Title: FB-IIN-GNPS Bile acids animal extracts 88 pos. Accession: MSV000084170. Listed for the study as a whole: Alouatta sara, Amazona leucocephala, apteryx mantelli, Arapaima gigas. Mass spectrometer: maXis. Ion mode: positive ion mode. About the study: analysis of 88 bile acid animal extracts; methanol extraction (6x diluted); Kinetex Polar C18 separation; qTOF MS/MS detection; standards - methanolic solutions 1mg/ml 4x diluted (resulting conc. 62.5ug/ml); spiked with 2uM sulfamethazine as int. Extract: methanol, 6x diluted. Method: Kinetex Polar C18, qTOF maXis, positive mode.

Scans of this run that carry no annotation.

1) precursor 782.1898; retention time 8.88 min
#m/z | relative abundance
184.074 | 1000
782.188 | 663
356.074 | 149
357.068 | 142
355.071 | 140
301.060 | 112
167.053 | 101
223.069 | 93
299.058 | 89
185.079 | 86
431.088 | 79
359.024 | 78
371.102 | 76
432.088 | 75

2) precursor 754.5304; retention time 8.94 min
#m/z | relative abundance
184.074 | 1000
146.980 | 171
462.268 | 107
337.251 | 91
571.467 | 86
754.539 | 84
696.470 | 57
549.484 | 52
227.141 | 47
695.461 | 44
572.471 | 40
320.244 | 38
550.492 | 37
109.100 | 34

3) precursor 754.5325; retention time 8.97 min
#m/z | relative abundance
184.074 | 1000
462.269 | 204
146.983 | 180
571.473 | 129
337.254 | 116
549.488 | 82
319.239 | 73
338.257 | 51
572.473 | 47
227.138 | 43
463.259 | 43
228.147 | 42
695.472 | 39
161.131 | 35

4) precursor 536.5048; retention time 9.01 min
#m/z | relative abundance
282.278 | 1000
283.280 | 318
281.294 | 214
264.267 | 211
299.305 | 159
309.100 | 107
365.165 | 105
307.115 | 104
310.103 | 55
363.171 | 55
252.947 | 50
254.985 | 42
421.225 | 42
200.207 | 41

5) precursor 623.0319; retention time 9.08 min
#m/z | relative abundance
623.032 | 1000
540.006 | 969
477.989 | 416
558.018 | 317
393.970 | 219
475.995 | 218
455.988 | 194
415.971 | 149
413.976 | 144
541.008 | 114
331.955 | 99
351.959 | 97
290.926 | 57
289.942 | 54

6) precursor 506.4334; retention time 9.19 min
#m/z | relative abundance
282.278 | 1000
254.249 | 957
281.294 | 227
253.263 | 156
271.273 | 107
310.313 | 99
299.306 | 91
255.250 | 89
226.212 | 80
283.285 | 60
225.229 | 47

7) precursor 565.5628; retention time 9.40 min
#m/z | relative abundance
282.280 | 1000
310.310 | 746
311.313 | 245
309.327 | 171
281.290 | 166
299.308 | 131
327.334 | 101
283.285 | 79
149.092 | 67
264.274 | 62
192.108 | 56
221.119 | 55
563.393 | 54
191.105 | 48

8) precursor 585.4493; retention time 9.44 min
#m/z | relative abundance
585.450 | 1000
558.015 | 257
177.130 | 98
280.268 | 93
310.304 | 78
583.492 | 63
327.346 | 61
264.269 | 53
198.125 | 49
284.298 | 48
393.972 | 45
245.941 | 44
301.315 | 41
476.009 | 41

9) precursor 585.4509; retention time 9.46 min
#m/z | relative abundance
585.449 | 1000
558.016 | 355
264.265 | 151
583.486 | 95
165.090 | 88
283.283 | 88
308.297 | 77
123.119 | 74
189.083 | 70
475.991 | 69
172.052 | 68
107.086 | 59
137.100 | 56
529.400 | 56

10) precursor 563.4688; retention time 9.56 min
#m/z | relative abundance
209.117 | 1000
237.113 | 515
310.308 | 454
282.278 | 360
210.117 | 193
207.104 | 159
309.323 | 116
327.332 | 102
191.103 | 93
311.315 | 78
283.283 | 77
238.116 | 69
153.055 | 66
281.301 | 55

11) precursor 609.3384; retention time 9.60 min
#m/z | relative abundance
609.338 | 1000
239.152 | 316
133.088 | 193
309.303 | 191
184.078 | 181
607.427 | 158
115.070 | 146
161.135 | 142
323.310 | 137
111.047 | 125
295.114 | 122
221.119 | 120
283.266 | 118

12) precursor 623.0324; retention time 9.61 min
#m/z | relative abundance
540.006 | 1000
623.032 | 918
477.989 | 371
558.016 | 331
475.994 | 254
393.970 | 242
455.988 | 196
413.976 | 155
415.971 | 139
331.953 | 130
541.009 | 125
351.962 | 83
289.945 | 74
457.983 | 69
